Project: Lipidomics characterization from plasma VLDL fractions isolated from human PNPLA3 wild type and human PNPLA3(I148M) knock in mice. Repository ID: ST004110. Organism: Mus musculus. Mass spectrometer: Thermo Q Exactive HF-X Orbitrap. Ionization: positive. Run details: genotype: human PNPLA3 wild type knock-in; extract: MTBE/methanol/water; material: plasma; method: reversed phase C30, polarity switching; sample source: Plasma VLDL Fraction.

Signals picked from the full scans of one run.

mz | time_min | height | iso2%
392.314 | 22.67 | 3.2e5 | -
233.079 | 22.67 | 2.4e5 | -
266.148 | 22.67 | 1.8e5 | -
406.293 | 22.67 | 1.7e5 | -
250.178 | 22.69 | 8.6e5 | -
310.235 | 22.69 | 6.0e5 | -
215.125 | 22.69 | 3.8e5 | -
325.161 | 22.69 | 2.0e5 | -
524.368 | 22.69 | 1.8e5 | -
705.590 | 22.69 | 1.8e5 | -
287.147 | 22.69 | 1.6e5 | -
1005.858 | 22.70 | 9.8e5 | 29
721.586 | 22.70 | 9.3e5 | -
285.131 | 22.70 | 9.3e5 | -
371.277 | 22.70 | 7.3e5 | -
679.576 | 22.70 | 5.4e5 | -
275.123 | 22.70 | 4.7e5 | -
517.257 | 22.70 | 4.1e5 | -
350.267 | 22.70 | 3.6e5 | -
685.437 | 22.70 | 3.4e5 | -
739.573 | 22.70 | 3.2e5 | -
283.224 | 22.70 | 2.8e5 | -
551.241 | 22.70 | 2.7e5 | -
759.673 | 22.70 | 2.7e5 | -
941.873 | 22.70 | 2.5e5 | -
443.334 | 22.70 | 2.4e5 | -
444.324 | 22.70 | 2.3e5 | -
390.298 | 22.70 | 2.2e5 | -
766.719 | 22.70 | 2.2e5 | -
437.194 | 22.70 | 2.1e5 | -
365.136 | 22.70 | 2.1e5 | -
770.691 | 22.70 | 2.1e5 | -
221.101 | 22.70 | 2.1e5 | -
265.127 | 22.70 | 2.0e5 | -
409.198 | 22.70 | 1.9e5 | -
989.862 | 22.70 | 1.8e5 | -
668.620 | 22.70 | 1.8e5 | -
378.321 | 22.70 | 1.8e5 | -
355.282 | 22.72 | 7.3e5 | -
942.886 | 22.72 | 5.7e5 | -
261.110 | 22.72 | 4.9e5 | -
406.329 | 22.72 | 4.2e5 | -
413.266 | 22.72 | 4.0e5 | -
399.309 | 22.72 | 3.8e5 | -
443.183 | 22.72 | 3.4e5 | -
341.266 | 22.72 | 3.2e5 | -
207.085 | 22.72 | 3.1e5 | -
415.303 | 22.72 | 2.1e5 | -
743.679 | 22.72 | 1.7e5 | -
425.287 | 22.72 | 1.7e5 | -
244.141 | 22.73 | 1.8e5 | -
270.142 | 22.73 | 1.7e5 | -
892.861 | 22.75 | 2.0e5 | -
914.855 | 22.76 | 6.7e5 | -
239.127 | 22.76 | 5.2e5 | -
483.409 | 22.76 | 4.7e5 | -
268.102 | 22.76 | 2.8e5 | -
591.568 | 22.76 | 2.7e5 | -
920.866 | 22.76 | 2.3e5 | -
1099.093 | 22.76 | 2.1e5 | -
1154.152 | 22.76 | 2.0e5 | -
210.099 | 22.76 | 1.8e5 | -
303.180 | 22.78 | 8.9e5 | -
474.390 | 22.78 | 7.3e5 | -
336.311 | 22.78 | 6.3e5 | -
304.249 | 22.78 | 5.8e5 | -
313.996 | 22.78 | 3.1e5 | -
371.315 | 22.78 | 2.8e5 | -
549.538 | 22.78 | 2.3e5 | -
556.443 | 22.78 | 2.2e5 | -
209.165 | 22.78 | 1.9e5 | -
245.161 | 22.78 | 1.8e5 | -
680.634 | 22.79 | 8.0e5 | -
681.484 | 22.79 | 7.2e5 | -
392.288 | 22.79 | 5.7e5 | -
658.652 | 22.79 | 4.6e5 | -
679.635 | 22.79 | 3.8e5 | -
360.181 | 22.79 | 3.1e5 | -
667.662 | 22.79 | 3.1e5 | -
222.171 | 22.79 | 2.6e5 | -
673.697 | 22.79 | 2.5e5 | -
452.358 | 22.79 | 2.4e5 | -
261.066 | 22.79 | 2.2e5 | -
466.405 | 22.79 | 2.2e5 | -
213.171 | 22.79 | 2.0e5 | -
263.187 | 22.79 | 2.0e5 | -
269.211 | 22.79 | 2.0e5 | -
714.619 | 22.79 | 1.9e5 | -
739.705 | 22.79 | 1.9e5 | -
746.715 | 22.81 | 7.5e5 | -
261.258 | 22.81 | 6.6e5 | -
205.195 | 22.81 | 6.2e5 | -
285.257 | 22.81 | 5.5e5 | -
245.226 | 22.81 | 5.3e5 | -
336.326 | 22.81 | 5.3e5 | -
278.269 | 22.81 | 4.6e5 | -
224.785 | 22.81 | 4.0e5 | -
637.625 | 22.81 | 3.9e5 | -
723.512 | 22.81 | 3.7e5 | -
299.273 | 22.81 | 3.3e5 | -
235.242 | 22.81 | 3.3e5 | -
309.131 | 22.81 | 2.8e5 | -
1025.991 | 22.81 | 2.5e5 | -
327.302 | 22.81 | 2.4e5 | -
571.462 | 22.81 | 2.0e5 | -
221.176 | 22.81 | 1.9e5 | -
440.385 | 22.81 | 1.7e5 | -
273.258 | 22.82 | 1.2e6 | -
233.226 | 22.82 | 1.1e6 | -
229.195 | 22.82 | 1.1e6 | -
916.870 | 22.82 | 1.1e6 | 28
219.211 | 22.82 | 1.0e6 | -
201.164 | 22.82 | 1.0e6 | -
217.195 | 22.82 | 9.7e5 | -
395.351 | 22.82 | 6.6e5 | -
419.316 | 22.82 | 6.4e5 | -
739.672 | 22.82 | 6.3e5 | -
313.288 | 22.82 | 5.0e5 | -
260.245 | 22.82 | 4.5e5 | -
263.125 | 22.82 | 4.4e5 | -
221.226 | 22.82 | 4.3e5 | -
665.600 | 22.82 | 3.7e5 | -
224.782 | 22.82 | 3.7e5 | -
207.211 | 22.82 | 3.2e5 | -
509.475 | 22.82 | 3.0e5 | -
717.725 | 22.82 | 2.7e5 | -
343.154 | 22.82 | 2.6e5 | -
255.211 | 22.82 | 2.6e5 | -
481.444 | 22.82 | 2.6e5 | -
1098.090 | 22.82 | 2.5e5 | -
291.254 | 22.82 | 2.3e5 | -
228.146 | 22.82 | 1.9e5 | -
271.176 | 22.82 | 1.9e5 | -
321.264 | 22.82 | 1.8e5 | -
209.154 | 22.83 | 4.4e5 | -
651.608 | 22.83 | 4.3e5 | -
695.650 | 22.83 | 3.4e5 | -
290.234 | 22.83 | 3.4e5 | -
371.102 | 22.83 | 2.9e5 | -
364.305 | 22.83 | 2.9e5 | -
307.249 | 22.83 | 2.6e5 | -
537.506 | 22.83 | 2.6e5 | -
549.482 | 22.83 | 2.5e5 | -
211.097 | 22.83 | 2.0e5 | -
369.090 | 22.83 | 2.0e5 | -
240.153 | 22.83 | 1.9e5 | -
1000.900 | 22.83 | 1.7e5 | -
673.589 | 22.85 | 6.3e5 | -
261.242 | 22.85 | 5.1e5 | -
729.656 | 22.85 | 3.9e5 | -
381.150 | 22.85 | 3.6e5 | -
420.332 | 22.85 | 3.4e5 | -
310.310 | 22.85 | 3.3e5 | -
233.154 | 22.85 | 2.5e5 | -
240.171 | 22.85 | 2.4e5 | -
714.659 | 22.85 | 2.3e5 | -
446.342 | 22.85 | 2.0e5 | -
567.492 | 22.85 | 2.0e5 | -
204.124 | 22.85 | 1.7e5 | -
236.187 | 22.86 | 7.3e5 | -
306.272 | 22.86 | 6.1e5 | -
227.212 | 22.86 | 5.2e5 | -
219.086 | 22.86 | 4.5e5 | -
719.650 | 22.86 | 4.1e5 | -
638.628 | 22.86 | 2.6e5 | -
288.253 | 22.86 | 2.3e5 | -
960.897 | 22.86 | 2.3e5 | -
533.541 | 22.86 | 2.1e5 | -
211.169 | 22.86 | 2.1e5 | -
230.124 | 22.86 | 2.1e5 | -
306.300 | 22.86 | 2.0e5 | -
477.478 | 22.86 | 2.0e5 | -
214.180 | 22.86 | 2.0e5 | -
355.368 | 22.86 | 1.9e5 | -
225.207 | 22.86 | 1.8e5 | -
666.659 | 22.88 | 8.3e5 | -
565.557 | 22.88 | 2.4e5 | -
438.337 | 22.88 | 2.0e5 | -
838.823 | 22.89 | 8.9e5 | 20
694.651 | 22.89 | 3.9e5 | -
251.125 | 22.89 | 2.0e5 | -
1071.939 | 22.89 | 1.9e5 | -
339.051 | 22.91 | 3.6e5 | -
505.510 | 22.91 | 3.0e5 | -
212.139 | 22.91 | 1.9e5 | -
773.689 | 22.92 | 8.7e5 | -
751.518 | 22.92 | 5.3e5 | -
438.228 | 22.92 | 2.5e5 | -
714.620 | 22.92 | 2.4e5 | -
961.896 | 22.92 | 2.3e5 | -
547.289 | 22.92 | 1.9e5 | -
301.162 | 22.92 | 1.8e5 | -
747.523 | 22.94 | 4.9e5 | -
415.211 | 22.94 | 3.6e5 | -
992.903 | 22.94 | 2.7e5 | -
409.312 | 22.94 | 2.6e5 | -
325.162 | 22.94 | 2.1e5 | -
859.762 | 22.94 | 2.1e5 | -
365.136 | 22.94 | 2.1e5 | -
329.194 | 22.94 | 1.9e5 | -
